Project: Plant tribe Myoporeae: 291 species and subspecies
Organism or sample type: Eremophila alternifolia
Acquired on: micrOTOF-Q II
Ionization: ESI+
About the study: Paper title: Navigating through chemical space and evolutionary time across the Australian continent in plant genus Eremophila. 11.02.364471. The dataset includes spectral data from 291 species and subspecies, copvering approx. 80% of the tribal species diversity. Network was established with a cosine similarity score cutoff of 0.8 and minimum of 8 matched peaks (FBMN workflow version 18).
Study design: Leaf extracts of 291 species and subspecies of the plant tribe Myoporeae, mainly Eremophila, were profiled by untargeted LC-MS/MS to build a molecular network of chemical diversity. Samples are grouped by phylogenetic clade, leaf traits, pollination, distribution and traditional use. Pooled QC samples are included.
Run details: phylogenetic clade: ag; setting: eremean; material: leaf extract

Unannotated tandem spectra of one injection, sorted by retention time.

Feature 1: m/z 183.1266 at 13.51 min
| m/z | rel. int. |
|---|---|
| 67.0547 | 8 |
| 69.0363 | 7 |
| 79.0541 | 26 |
| 81.0689 | 100 |
| 93.0693 | 32 |
| 95.0844 | 50 |
| 105.0700 | 18 |
| 106.0688 | 4 |
| 107.0872 | 9 |
| 109.0630 | 26 |
| 119.0877 | 5 |
| 121.0968 | 7 |
| 123.0788 | 14 |
| 127.0753 | 32 |
| 141.0900 | 6 |
| 165.1259 | 6 |

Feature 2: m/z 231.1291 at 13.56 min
| m/z | rel. int. |
|---|---|
| 79.0521 | 9 |
| 81.0335 | 9 |
| 81.0681 | 6 |
| 93.0686 | 8 |
| 95.0123 | 100 |
| 95.0491 | 9 |
| 96.0175 | 12 |
| 105.0670 | 15 |
| 107.0540 | 8 |
| 109.0619 | 17 |
| 117.0697 | 8 |
| 118.0691 | 6 |
| 119.0495 | 7 |
| 121.1131 | 6 |
| 131.0590 | 8 |
| 143.0885 | 13 |
| 145.0633 | 8 |
| 145.0995 | 13 |
| 146.1145 | 7 |
| 156.0897 | 6 |
| 161.0984 | 9 |
| 175.1088 | 8 |
| 185.1301 | 5 |
| 188.0837 | 8 |
| 203.1470 | 10 |
| 213.1249 | 6 |

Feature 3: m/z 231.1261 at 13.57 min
| m/z | rel. int. |
|---|---|
| 91.0500 | 10 |
| 93.0702 | 6 |
| 95.0121 | 100 |
| 95.0481 | 9 |
| 96.0140 | 7 |
| 105.0689 | 8 |
| 106.0765 | 5 |
| 107.0851 | 8 |
| 109.0628 | 19 |
| 115.0613 | 6 |
| 117.0691 | 7 |
| 119.0834 | 13 |
| 130.0874 | 7 |
| 131.0486 | 15 |
| 131.0880 | 7 |
| 134.0705 | 7 |
| 143.0881 | 7 |
| 144.0914 | 9 |
| 145.1016 | 21 |
| 146.0973 | 10 |
| 147.0503 | 9 |
| 147.0779 | 7 |
| 161.0901 | 14 |
| 173.0962 | 9 |
| 174.1211 | 6 |
| 175.0647 | 11 |
| 213.1393 | 10 |

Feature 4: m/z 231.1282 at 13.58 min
| m/z | rel. int. |
|---|---|
| 81.0301 | 10 |
| 81.0685 | 9 |
| 91.0530 | 10 |
| 93.0647 | 6 |
| 95.0136 | 100 |
| 96.0144 | 9 |
| 103.0487 | 7 |
| 105.0723 | 13 |
| 109.0643 | 47 |
| 110.0644 | 7 |
| 117.0721 | 14 |
| 119.0802 | 7 |
| 121.0272 | 6 |
| 128.0599 | 6 |
| 131.0464 | 18 |
| 131.0871 | 11 |
| 133.1014 | 6 |
| 135.1192 | 7 |
| 143.0843 | 30 |
| 145.0635 | 9 |
| 145.1021 | 37 |
| 155.0793 | 7 |
| 157.1053 | 9 |
| 159.0716 | 6 |
| 159.1172 | 8 |
| 161.1005 | 13 |
| 171.0818 | 16 |
| 173.0944 | 14 |
| 175.1174 | 6 |
| 185.1323 | 5 |
| 213.1292 | 9 |

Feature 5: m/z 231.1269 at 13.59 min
| m/z | rel. int. |
|---|---|
| 67.0543 | 7 |
| 69.0343 | 5 |
| 79.0529 | 8 |
| 81.0339 | 13 |
| 91.0555 | 5 |
| 93.0657 | 7 |
| 95.0127 | 100 |
| 96.0168 | 9 |
| 105.0693 | 27 |
| 109.0650 | 24 |
| 110.0731 | 6 |
| 117.0716 | 13 |
| 119.0820 | 11 |
| 121.0988 | 16 |
| 131.0544 | 16 |
| 131.0860 | 12 |
| 133.1046 | 5 |
| 135.1155 | 6 |
| 142.0762 | 8 |
| 143.0843 | 17 |
| 145.0989 | 27 |
| 146.1006 | 7 |
| 155.0581 | 5 |
| 156.1055 | 8 |
| 161.0977 | 17 |
| 163.1108 | 8 |
| 171.0812 | 11 |
| 173.1012 | 11 |
| 183.1055 | 7 |
| 185.1321 | 7 |
| 202.1016 | 9 |

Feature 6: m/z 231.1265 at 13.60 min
| m/z | rel. int. |
|---|---|
| 55.0645 | 5 |
| 81.0347 | 9 |
| 91.0523 | 12 |
| 93.0730 | 10 |
| 94.0754 | 9 |
| 95.0120 | 100 |
| 95.0447 | 11 |
| 105.0679 | 18 |
| 107.0831 | 7 |
| 109.0651 | 41 |
| 117.0734 | 7 |
| 119.0852 | 5 |
| 119.1298 | 6 |
| 121.0638 | 5 |
| 121.0869 | 6 |
| 128.0630 | 7 |
| 129.0702 | 11 |
| 130.0759 | 11 |
| 131.0484 | 25 |
| 133.1019 | 6 |
| 135.1304 | 6 |
| 143.0821 | 16 |
| 145.1032 | 21 |
| 146.1022 | 11 |
| 147.0766 | 6 |
| 159.0801 | 6 |
| 161.0958 | 22 |
| 163.1128 | 8 |
| 171.0847 | 5 |
| 173.0945 | 14 |
| 175.1098 | 6 |
| 180.0923 | 6 |
| 184.0906 | 7 |
| 188.1149 | 7 |
| 198.1026 | 9 |
| 201.1501 | 6 |

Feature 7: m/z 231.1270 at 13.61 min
| m/z | rel. int. |
|---|---|
| 67.0620 | 4 |
| 79.0512 | 4 |
| 81.0312 | 5 |
| 93.0682 | 5 |
| 95.0122 | 100 |
| 105.0677 | 8 |
| 109.0644 | 25 |
| 115.0540 | 6 |
| 116.0583 | 6 |
| 117.0721 | 7 |
| 122.0673 | 4 |
| 128.0599 | 7 |
| 130.0760 | 9 |
| 131.0489 | 11 |
| 131.0847 | 5 |
| 133.0980 | 6 |
| 143.0844 | 15 |
| 145.0636 | 5 |
| 145.1015 | 14 |
| 146.0762 | 4 |
| 156.1046 | 4 |
| 157.1013 | 5 |
| 159.0800 | 4 |
| 159.1154 | 4 |
| 161.0919 | 9 |
| 163.1137 | 10 |
| 170.1078 | 8 |
| 171.0824 | 6 |
| 173.0953 | 15 |
| 178.1058 | 4 |
| 188.1163 | 6 |
| 198.1235 | 4 |

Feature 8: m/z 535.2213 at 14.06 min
| m/z | rel. int. |
|---|---|
| 105.0415 | 7 |
| 107.0832 | 7 |
| 109.0904 | 6 |
| 118.0923 | 5 |
| 137.1306 | 12 |
| 147.0426 | 11 |
| 147.1183 | 14 |
| 151.1205 | 7 |
| 163.1101 | 7 |
| 165.1289 | 100 |
| 169.0083 | 5 |
| 195.0758 | 6 |
| 269.0815 | 7 |
| 271.0905 | 7 |
| 309.0815 | 6 |
| 325.1046 | 10 |
| 329.0672 | 6 |
| 353.0911 | 8 |
| 353.1287 | 19 |
| 371.1385 | 5 |
| 371.1905 | 7 |
| 391.2514 | 6 |
| 397.1459 | 5 |
| 398.1201 | 5 |
| 404.2807 | 5 |
| 430.1318 | 5 |
| 461.2442 | 9 |
| 471.3139 | 6 |
| 489.2109 | 12 |
| 491.1787 | 8 |
| 517.2043 | 19 |
| 518.2155 | 6 |
| 519.1443 | 6 |
| 519.2037 | 14 |

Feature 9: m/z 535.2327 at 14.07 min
| m/z | rel. int. |
|---|---|
| 105.0305 | 7 |
| 109.0968 | 9 |
| 137.1342 | 9 |
| 147.0417 | 9 |
| 147.1183 | 6 |
| 165.1252 | 100 |
| 166.1329 | 6 |
| 179.1284 | 7 |
| 217.1317 | 10 |
| 219.1666 | 6 |
| 309.0778 | 7 |
| 310.0743 | 7 |
| 311.0492 | 6 |
| 327.0921 | 9 |
| 329.0752 | 6 |
| 337.1183 | 6 |
| 353.1000 | 14 |
| 354.1320 | 8 |
| 355.0305 | 7 |
| 471.1821 | 8 |
| 473.2179 | 11 |
| 483.1655 | 9 |
| 489.1678 | 7 |
| 489.2211 | 12 |
| 491.2186 | 7 |
| 501.1934 | 11 |
| 507.2651 | 6 |
| 517.2030 | 16 |
| 518.2275 | 13 |
| 519.2015 | 13 |
| 535.2336 | 25 |

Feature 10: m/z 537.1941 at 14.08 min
| m/z | rel. int. |
|---|---|
| 81.0690 | 7 |
| 105.0716 | 8 |
| 107.0871 | 6 |
| 109.0990 | 5 |
| 125.0791 | 5 |
| 137.1294 | 10 |
| 138.1290 | 7 |
| 147.0810 | 6 |
| 147.1118 | 5 |
| 165.1260 | 100 |
| 166.1298 | 20 |
| 183.0155 | 6 |
| 193.0098 | 6 |
| 235.0232 | 5 |
| 241.0542 | 5 |
| 242.0873 | 6 |
| 271.0818 | 9 |
| 281.0781 | 6 |
| 281.1244 | 5 |
| 301.1743 | 6 |
| 313.0750 | 8 |
| 355.0874 | 8 |
| 383.0964 | 6 |
| 415.1666 | 5 |
| 473.1780 | 7 |
| 474.2256 | 5 |
| 485.1953 | 6 |
| 489.2256 | 14 |
| 503.2086 | 9 |
| 517.2584 | 15 |
| 518.2239 | 10 |
| 519.1978 | 12 |
| 519.2569 | 12 |
| 521.2153 | 6 |
| 535.2228 | 23 |
| 535.2853 | 11 |

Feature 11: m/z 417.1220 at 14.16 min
| m/z | rel. int. |
|---|---|
| 103.0540 | 12 |
| 119.0829 | 3 |
| 131.0495 | 100 |
| 132.0533 | 13 |

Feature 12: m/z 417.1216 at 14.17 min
| m/z | rel. int. |
|---|---|
| 103.0538 | 12 |
| 131.0485 | 100 |
| 132.0521 | 11 |

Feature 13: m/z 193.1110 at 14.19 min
| m/z | rel. int. |
|---|---|
| 65.0389 | 5 |
| 67.0539 | 8 |
| 69.0766 | 5 |
| 71.0497 | 6 |
| 77.0393 | 7 |
| 79.0516 | 19 |
| 81.0704 | 14 |
| 83.0462 | 8 |
| 91.0551 | 27 |
| 93.0701 | 32 |
| 94.0870 | 7 |
| 95.0866 | 10 |
| 98.1240 | 8 |
| 103.0516 | 7 |
| 105.0698 | 100 |
| 106.0715 | 13 |
| 107.0490 | 7 |
| 107.0843 | 19 |
| 115.0558 | 6 |
| 117.0726 | 9 |
| 119.0850 | 27 |
| 121.0637 | 5 |
| 121.0992 | 7 |
| 123.0797 | 17 |
| 135.0832 | 6 |
| 145.0657 | 8 |
| 147.1142 | 22 |
| 175.1081 | 8 |
| 178.1031 | 6 |

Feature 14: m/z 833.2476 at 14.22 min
| m/z | rel. int. |
|---|---|
| 131.0481 | 34 |
| 132.0528 | 7 |
| 269.0936 | 5 |
| 417.1357 | 100 |
| 418.1379 | 33 |
| 419.1428 | 4 |
| 419.1941 | 4 |
| 735.4727 | 3 |

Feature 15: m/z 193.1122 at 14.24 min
| m/z | rel. int. |
|---|---|
| 67.0522 | 4 |
| 69.0721 | 4 |
| 71.0514 | 4 |
| 77.0390 | 13 |
| 79.0527 | 26 |
| 81.0689 | 16 |
| 91.0530 | 28 |
| 92.0538 | 5 |
| 93.0693 | 19 |
| 94.0736 | 6 |
| 95.0482 | 7 |
| 103.0542 | 4 |
| 105.0699 | 100 |
| 106.0713 | 8 |
| 107.0853 | 20 |
| 109.0589 | 4 |
| 117.0713 | 4 |
| 119.0838 | 25 |
| 122.1084 | 4 |
| 123.0796 | 6 |
| 133.1044 | 5 |
| 139.0749 | 5 |
| 145.0943 | 9 |
| 147.1145 | 16 |
| 148.1199 | 4 |
| 175.1142 | 12 |

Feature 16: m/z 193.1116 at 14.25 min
| m/z | rel. int. |
|---|---|
| 67.0591 | 5 |
| 69.0743 | 4 |
| 77.0398 | 11 |
| 79.0527 | 16 |
| 81.0725 | 8 |
| 91.0531 | 23 |
| 92.0550 | 5 |
| 93.0703 | 21 |
| 94.0695 | 4 |
| 95.0474 | 5 |
| 103.0572 | 4 |
| 105.0375 | 4 |
| 105.0697 | 100 |
| 106.0742 | 8 |
| 107.0882 | 12 |
| 109.0638 | 4 |
| 117.0706 | 5 |
| 118.0855 | 5 |
| 119.0514 | 4 |
| 119.0863 | 29 |
| 123.0806 | 11 |
| 133.0670 | 5 |
| 133.1038 | 7 |
| 135.0990 | 4 |
| 147.1180 | 13 |
| 175.1075 | 14 |
| 178.0939 | 4 |

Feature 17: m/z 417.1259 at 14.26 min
| m/z | rel. int. |
|---|---|
| 103.0537 | 15 |
| 131.0491 | 100 |
| 132.0525 | 10 |

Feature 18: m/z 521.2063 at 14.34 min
| m/z | rel. int. |
|---|---|
| 81.0681 | 12 |
| 95.0870 | 5 |
| 109.1012 | 5 |
| 135.0541 | 7 |
| 137.1343 | 39 |
| 138.1328 | 14 |
| 138.1745 | 5 |
| 165.1280 | 21 |
| 166.1320 | 5 |
| 175.1144 | 6 |
| 183.1420 | 6 |
| 185.0945 | 7 |
| 191.0703 | 5 |
| 205.1417 | 5 |
| 243.1983 | 5 |
| 245.0062 | 11 |
| 252.1653 | 5 |
| 283.0851 | 6 |
| 298.1483 | 5 |
| 299.0865 | 9 |
| 301.0888 | 5 |
| 339.1054 | 5 |
| 365.0696 | 8 |
| 365.1200 | 5 |
| 382.2464 | 5 |
| 383.1559 | 13 |
| 383.2257 | 5 |
| 401.1588 | 100 |
| 402.1611 | 24 |
| 403.1862 | 6 |
| 419.1371 | 6 |
| 439.3133 | 5 |
| 503.2034 | 8 |
| 503.2756 | 6 |
| 504.1828 | 12 |
| 519.3242 | 5 |

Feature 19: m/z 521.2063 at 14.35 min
| m/z | rel. int. |
|---|---|
| 81.0712 | 9 |
| 83.0675 | 3 |
| 85.0626 | 9 |
| 109.0986 | 6 |
| 137.1306 | 37 |
| 138.1331 | 7 |
| 165.1321 | 20 |
| 166.1326 | 6 |
| 183.1742 | 4 |
| 219.0302 | 8 |
| 245.0023 | 4 |
| 273.1499 | 3 |
| 299.0943 | 7 |
| 311.1325 | 4 |
| 321.0750 | 6 |
| 321.1413 | 5 |
| 383.1418 | 8 |
| 401.1565 | 100 |
| 402.1612 | 27 |
| 419.1351 | 6 |
| 420.1286 | 4 |
| 475.1927 | 4 |
| 476.2277 | 5 |
| 485.1939 | 8 |
| 503.2079 | 10 |
| 504.2088 | 4 |

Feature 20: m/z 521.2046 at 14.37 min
| m/z | rel. int. |
|---|---|
| 81.0687 | 9 |
| 85.0636 | 4 |
| 95.0848 | 3 |
| 107.0801 | 4 |
| 137.1328 | 44 |
| 138.1363 | 4 |
| 165.1280 | 17 |
| 184.0677 | 3 |
| 244.9997 | 4 |
| 273.1395 | 5 |
| 299.0851 | 6 |
| 319.0599 | 5 |
| 321.0643 | 6 |
| 347.0519 | 3 |
| 383.1467 | 13 |
| 384.1458 | 4 |
| 385.1576 | 3 |
| 401.1594 | 100 |
| 402.1636 | 17 |
| 403.1817 | 5 |
| 475.2029 | 5 |
| 476.1910 | 3 |
| 485.2124 | 4 |
| 503.1983 | 9 |
| 504.2121 | 4 |

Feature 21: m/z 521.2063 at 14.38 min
| m/z | rel. int. |
|---|---|
| 81.0672 | 8 |
| 85.0614 | 6 |
| 95.0846 | 4 |
| 104.1217 | 3 |
| 107.0852 | 3 |
| 109.1041 | 5 |
| 137.1318 | 37 |
| 138.1380 | 3 |
| 147.1160 | 6 |
| 163.1097 | 6 |
| 165.1265 | 10 |
| 183.1364 | 7 |
| 184.0737 | 3 |
| 219.0370 | 3 |
| 299.0939 | 8 |
| 319.0649 | 4 |
| 321.0746 | 6 |
| 322.0944 | 3 |
| 339.0779 | 3 |
| 383.1475 | 9 |
| 401.1596 | 100 |
| 402.1691 | 18 |
| 403.1669 | 7 |
| 419.1516 | 5 |
| 468.2211 | 3 |
| 475.2124 | 7 |
| 503.2034 | 8 |

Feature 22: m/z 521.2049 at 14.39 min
| m/z | rel. int. |
|---|---|
| 81.0693 | 5 |
| 85.0641 | 5 |
| 95.0853 | 4 |
| 97.0628 | 3 |
| 104.1124 | 5 |
| 107.0834 | 4 |
| 109.0718 | 4 |
| 137.1311 | 33 |
| 138.1367 | 4 |
| 147.1219 | 5 |
| 165.1282 | 15 |
| 299.0918 | 5 |
| 321.0702 | 4 |
| 339.0834 | 4 |
| 347.0483 | 5 |
| 383.1679 | 7 |
| 384.1581 | 3 |
| 401.1592 | 100 |
| 402.1573 | 19 |
| 403.1710 | 4 |
| 411.1661 | 3 |
| 419.1458 | 7 |
| 457.2054 | 6 |
| 473.1988 | 3 |
| 475.2049 | 12 |
| 476.2013 | 8 |
| 503.1984 | 13 |
| 505.2251 | 3 |

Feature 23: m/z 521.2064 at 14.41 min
| m/z | rel. int. |
|---|---|
| 81.0709 | 18 |
| 95.0852 | 6 |
| 104.1052 | 5 |
| 131.0455 | 5 |
| 137.1321 | 46 |
| 138.1380 | 5 |
| 165.1264 | 22 |
| 177.0251 | 4 |
| 177.1872 | 4 |
| 181.1590 | 6 |
| 183.1331 | 4 |
| 184.0745 | 4 |
| 207.1322 | 4 |
| 219.0265 | 4 |
| 245.0012 | 5 |
| 273.1393 | 4 |
| 282.0854 | 6 |
| 293.0803 | 4 |
| 299.0915 | 4 |
| 319.1295 | 5 |
| 321.0845 | 6 |
| 339.0814 | 4 |
| 347.2274 | 4 |
| 353.1586 | 4 |
| 373.1355 | 5 |
| 383.1466 | 14 |
| 383.2007 | 6 |
| 397.1204 | 4 |
| 401.1610 | 100 |
| 401.3493 | 4 |
| 402.1625 | 22 |
| 425.1530 | 4 |
| 475.2030 | 14 |
| 503.2025 | 15 |
| 504.2125 | 5 |
| 519.3177 | 4 |

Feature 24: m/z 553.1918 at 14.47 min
| m/z | rel. int. |
|---|---|
| 71.0478 | 7 |
| 81.0714 | 26 |
| 81.1157 | 7 |
| 95.0866 | 9 |
| 137.1322 | 100 |
| 138.1343 | 8 |
| 147.1130 | 13 |
| 159.1047 | 5 |
| 165.1278 | 43 |
| 166.1274 | 6 |
| 183.1351 | 17 |
| 184.1325 | 6 |
| 219.1456 | 6 |
| 271.0646 | 6 |
| 272.1218 | 7 |
| 293.0799 | 6 |
| 307.0612 | 8 |
| 311.0768 | 8 |
| 327.0488 | 8 |
| 347.2112 | 6 |
| 353.0589 | 16 |
| 406.1491 | 5 |
| 461.1895 | 5 |
| 489.1879 | 24 |
| 503.2086 | 6 |
| 534.2119 | 5 |

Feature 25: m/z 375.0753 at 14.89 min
| m/z | rel. int. |
|---|---|
| 77.0378 | 12 |
| 97.1030 | 7 |
| 105.0341 | 100 |
| 106.0406 | 8 |
| 163.1096 | 5 |
| 193.1141 | 5 |
| 255.0695 | 5 |
| 292.2065 | 7 |
| 302.1902 | 8 |

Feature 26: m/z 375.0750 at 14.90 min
| m/z | rel. int. |
|---|---|
| 69.0705 | 5 |
| 77.0375 | 11 |
| 83.0854 | 3 |
| 105.0323 | 100 |
| 106.0364 | 16 |
| 121.0998 | 4 |
| 133.0981 | 3 |
| 292.1909 | 4 |
| 292.2285 | 4 |

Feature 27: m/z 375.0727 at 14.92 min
| m/z | rel. int. |
|---|---|
| 77.0383 | 10 |
| 105.0340 | 100 |
| 106.0382 | 12 |
| 293.1989 | 3 |

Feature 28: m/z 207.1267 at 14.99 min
| m/z | rel. int. |
|---|---|
| 69.0812 | 9 |
| 79.0521 | 12 |
| 81.0714 | 9 |
| 83.0512 | 6 |
| 91.0572 | 23 |
| 93.0692 | 7 |
| 95.0464 | 5 |
| 95.0854 | 20 |
| 103.0543 | 7 |
| 105.0684 | 26 |
| 107.0476 | 7 |
| 107.0852 | 20 |
| 111.0414 | 5 |
| 117.0716 | 11 |
| 118.0857 | 10 |
| 119.0857 | 44 |
| 120.0840 | 9 |
| 121.0673 | 11 |
| 123.0426 | 22 |
| 123.0892 | 10 |
| 133.1013 | 11 |
| 135.0799 | 5 |
| 147.0801 | 20 |
| 149.0620 | 37 |
| 151.0732 | 9 |
| 159.1095 | 6 |
| 163.0781 | 13 |
| 164.0832 | 100 |
| 165.0892 | 63 |

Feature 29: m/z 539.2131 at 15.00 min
| m/z | rel. int. |
|---|---|
| 81.0695 | 30 |
| 85.0610 | 10 |
| 95.0842 | 7 |
| 96.0983 | 5 |
| 109.1018 | 5 |
| 137.1315 | 100 |
| 138.1400 | 9 |
| 147.1163 | 22 |
| 165.1261 | 37 |
| 166.1280 | 5 |
| 183.1381 | 12 |
| 247.1776 | 5 |
| 322.0756 | 8 |
| 337.0744 | 6 |
| 339.0825 | 9 |
| 365.0777 | 5 |
| 365.1270 | 8 |
| 373.1410 | 5 |
| 386.2783 | 5 |
| 401.2119 | 5 |
| 419.1138 | 5 |
| 475.2087 | 10 |
| 485.1958 | 9 |
| 493.2471 | 6 |
| 502.1985 | 7 |
| 503.2148 | 11 |
| 504.2041 | 5 |
| 521.2300 | 12 |
| 522.2313 | 5 |

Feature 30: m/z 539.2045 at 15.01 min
| m/z | rel. int. |
|---|---|
| 81.0690 | 19 |
| 82.0798 | 4 |
| 91.0525 | 5 |
| 95.0881 | 7 |
| 107.0853 | 6 |
| 109.1000 | 5 |
| 121.1014 | 5 |
| 127.1053 | 4 |
| 137.1324 | 100 |
| 138.1346 | 15 |
| 138.1788 | 3 |
| 147.1145 | 10 |
| 165.1288 | 32 |
| 183.1372 | 13 |
| 184.1435 | 5 |
| 271.0986 | 4 |
| 272.0587 | 5 |
| 293.0714 | 6 |
| 303.1389 | 4 |
| 311.0468 | 4 |
| 334.2175 | 4 |
| 337.0588 | 6 |
| 339.0879 | 13 |
| 340.0814 | 4 |
| 365.0711 | 4 |
| 383.2139 | 4 |
| 391.1425 | 6 |
| 401.1346 | 5 |
| 419.1556 | 13 |
| 485.2125 | 4 |
| 503.2002 | 11 |
| 503.2913 | 4 |
| 504.1977 | 5 |
| 505.2428 | 4 |
| 521.2083 | 8 |
| 522.2376 | 6 |

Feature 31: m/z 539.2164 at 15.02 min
| m/z | rel. int. |
|---|---|
| 81.0698 | 21 |
| 85.0676 | 7 |
| 95.0836 | 11 |
| 107.0866 | 4 |
| 109.0655 | 3 |
| 109.0981 | 5 |
| 123.1189 | 4 |
| 137.1325 | 100 |
| 138.1367 | 9 |
| 147.1173 | 9 |
| 165.1270 | 38 |
| 166.1294 | 7 |
| 183.1385 | 13 |
| 184.1400 | 5 |
| 227.1556 | 4 |
| 250.1472 | 3 |
| 271.0645 | 3 |
| 311.0509 | 3 |
| 321.0706 | 3 |
| 339.0859 | 15 |
| 340.0920 | 5 |
| 347.0404 | 3 |
| 365.0632 | 7 |
| 373.1429 | 3 |
| 401.1373 | 4 |
| 419.1548 | 7 |
| 475.2012 | 3 |
| 486.2070 | 4 |
| 493.2126 | 4 |
| 494.2711 | 5 |
| 503.2019 | 16 |
| 504.2032 | 6 |
| 521.2281 | 13 |
| 522.2305 | 4 |
| 522.2887 | 4 |

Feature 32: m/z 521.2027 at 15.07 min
| m/z | rel. int. |
|---|---|
| 81.0676 | 24 |
| 85.0645 | 16 |
| 95.0852 | 8 |
| 109.0655 | 6 |
| 109.0959 | 16 |
| 123.0835 | 6 |
| 137.1322 | 100 |
| 138.1333 | 13 |
| 147.1143 | 8 |
| 153.0198 | 7 |
| 165.1254 | 35 |
| 183.1322 | 15 |
| 184.0714 | 11 |
| 205.1334 | 5 |
| 256.1409 | 5 |
| 273.1361 | 5 |
| 319.0529 | 7 |
| 321.0906 | 5 |
| 338.0844 | 5 |
| 339.0794 | 11 |
| 339.1325 | 5 |
| 365.0661 | 7 |
| 383.1325 | 5 |
| 401.1734 | 12 |
| 419.1460 | 19 |
| 419.2070 | 10 |
| 420.1512 | 7 |
| 468.1892 | 6 |
| 475.2460 | 5 |
| 476.2520 | 5 |
| 485.2064 | 12 |
| 493.2196 | 5 |
| 503.2010 | 26 |
| 504.2448 | 6 |

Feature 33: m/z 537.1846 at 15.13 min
| m/z | rel. int. |
|---|---|
| 81.0688 | 18 |
| 85.0622 | 7 |
| 95.0843 | 5 |
| 105.0334 | 8 |
| 107.0838 | 15 |
| 109.1035 | 10 |
| 121.1196 | 4 |
| 123.1150 | 4 |
| 137.1326 | 100 |
| 138.1356 | 10 |
| 147.1176 | 17 |
| 165.1252 | 72 |
| 166.1299 | 14 |
| 183.1366 | 16 |
| 231.1408 | 5 |
| 255.0612 | 4 |
| 265.1513 | 5 |
| 271.0615 | 4 |
| 299.0957 | 4 |
| 311.0533 | 13 |
| 312.0571 | 9 |
| 337.0699 | 10 |
| 339.0870 | 20 |
| 401.1404 | 4 |
| 418.1499 | 7 |
| 419.1376 | 8 |
| 485.2049 | 4 |
| 492.2298 | 6 |
| 493.2138 | 8 |
| 503.2075 | 15 |
| 519.1996 | 5 |
| 521.2000 | 14 |
| 535.2098 | 4 |

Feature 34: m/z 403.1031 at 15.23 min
| m/z | rel. int. |
|---|---|
| 103.0530 | 13 |
| 105.0346 | 5 |
| 131.0490 | 100 |
| 132.0526 | 12 |
| 163.0736 | 3 |

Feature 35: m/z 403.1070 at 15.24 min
| m/z | rel. int. |
|---|---|
| 103.0540 | 19 |
| 105.0376 | 8 |
| 131.0483 | 100 |
| 131.1016 | 3 |
| 132.0518 | 19 |

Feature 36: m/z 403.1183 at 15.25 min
| m/z | rel. int. |
|---|---|
| 85.0653 | 4 |
| 103.0543 | 12 |
| 105.0340 | 12 |
| 131.0486 | 100 |
| 132.0545 | 14 |
| 180.0958 | 3 |

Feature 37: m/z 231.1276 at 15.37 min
| m/z | rel. int. |
|---|---|
| 81.0319 | 6 |
| 81.0695 | 9 |
| 91.0593 | 13 |
| 95.0122 | 100 |
| 95.0504 | 10 |
| 105.0709 | 5 |
| 109.0636 | 31 |
| 117.0196 | 5 |
| 128.0591 | 7 |
| 130.0727 | 7 |
| 131.0481 | 15 |
| 131.0754 | 7 |
| 133.0645 | 9 |
| 135.1157 | 5 |
| 137.0546 | 7 |
| 143.0843 | 18 |
| 145.0659 | 6 |
| 145.0980 | 27 |
| 147.1088 | 5 |
| 159.1242 | 6 |
| 161.0980 | 14 |
| 171.0997 | 5 |
| 173.0951 | 7 |
| 175.0841 | 5 |
| 185.1317 | 8 |
| 190.0916 | 6 |
| 198.0996 | 9 |
| 213.1357 | 5 |

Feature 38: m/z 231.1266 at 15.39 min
| m/z | rel. int. |
|---|---|
| 67.0500 | 6 |
| 81.0370 | 10 |
| 81.0678 | 15 |
| 91.0553 | 9 |
| 93.0712 | 13 |
| 95.0126 | 100 |
| 96.0148 | 9 |
| 105.0701 | 10 |
| 109.0634 | 34 |
| 115.0577 | 6 |
| 117.0704 | 17 |
| 119.0860 | 7 |
| 121.0939 | 5 |
| 128.0600 | 6 |
| 129.0660 | 6 |
| 130.0773 | 5 |
| 131.0485 | 26 |
| 132.0533 | 5 |
| 141.0647 | 5 |
| 142.0810 | 7 |
| 143.0882 | 9 |
| 145.0618 | 6 |
| 145.1009 | 37 |
| 147.0448 | 11 |
| 147.1389 | 6 |
| 159.0781 | 5 |
| 159.1149 | 5 |
| 161.0964 | 9 |
| 163.1106 | 6 |
| 170.0992 | 6 |
| 173.0976 | 9 |
| 175.1188 | 7 |
| 185.1262 | 6 |
| 189.0934 | 7 |
| 203.1458 | 5 |
| 213.1251 | 8 |

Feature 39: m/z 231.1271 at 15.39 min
| m/z | rel. int. |
|---|---|
| 67.0497 | 6 |
| 79.0501 | 7 |
| 81.0332 | 10 |
| 81.0672 | 8 |
| 91.0554 | 9 |
| 93.0699 | 14 |
| 95.0129 | 100 |
| 95.0490 | 10 |
| 105.0698 | 11 |
| 107.0645 | 6 |
| 107.0876 | 7 |
| 109.0654 | 40 |
| 110.0709 | 8 |
| 115.0549 | 6 |
| 117.0720 | 18 |
| 119.0847 | 15 |
| 121.1000 | 8 |
| 128.0609 | 6 |
| 129.0707 | 10 |
| 130.0784 | 15 |
| 131.0477 | 34 |
| 131.0792 | 7 |
| 131.1194 | 6 |
| 133.1064 | 14 |
| 143.0837 | 14 |
| 145.0672 | 7 |
| 145.1011 | 41 |
| 146.0996 | 12 |
| 157.0968 | 8 |
| 161.0943 | 23 |
| 161.1387 | 7 |
| 171.0793 | 9 |
| 173.0932 | 22 |
| 175.1137 | 6 |
| 185.1354 | 8 |
| 189.0893 | 7 |

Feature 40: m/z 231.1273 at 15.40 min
| m/z | rel. int. |
|---|---|
| 67.0535 | 8 |
| 69.0309 | 6 |
| 79.0526 | 7 |
| 81.0348 | 12 |
| 81.0676 | 6 |
| 91.0547 | 21 |
| 93.0684 | 14 |
| 95.0124 | 100 |
| 95.0484 | 10 |
| 95.0847 | 5 |
| 96.0120 | 7 |
| 105.0691 | 19 |
| 107.0866 | 5 |
| 109.0643 | 35 |
| 110.0665 | 6 |
| 117.0702 | 15 |
| 119.0829 | 7 |
| 121.1024 | 7 |
| 129.0714 | 6 |
| 130.0791 | 17 |
| 131.0500 | 23 |
| 131.0953 | 7 |
| 133.0993 | 8 |
| 135.1163 | 6 |
| 143.0867 | 17 |
| 145.1010 | 33 |
| 146.1046 | 8 |
| 157.0961 | 10 |
| 158.0711 | 5 |
| 161.1001 | 13 |
| 171.0783 | 15 |
| 173.0983 | 12 |
| 185.1303 | 10 |
| 198.0959 | 6 |
| 203.1407 | 7 |
| 213.1255 | 5 |
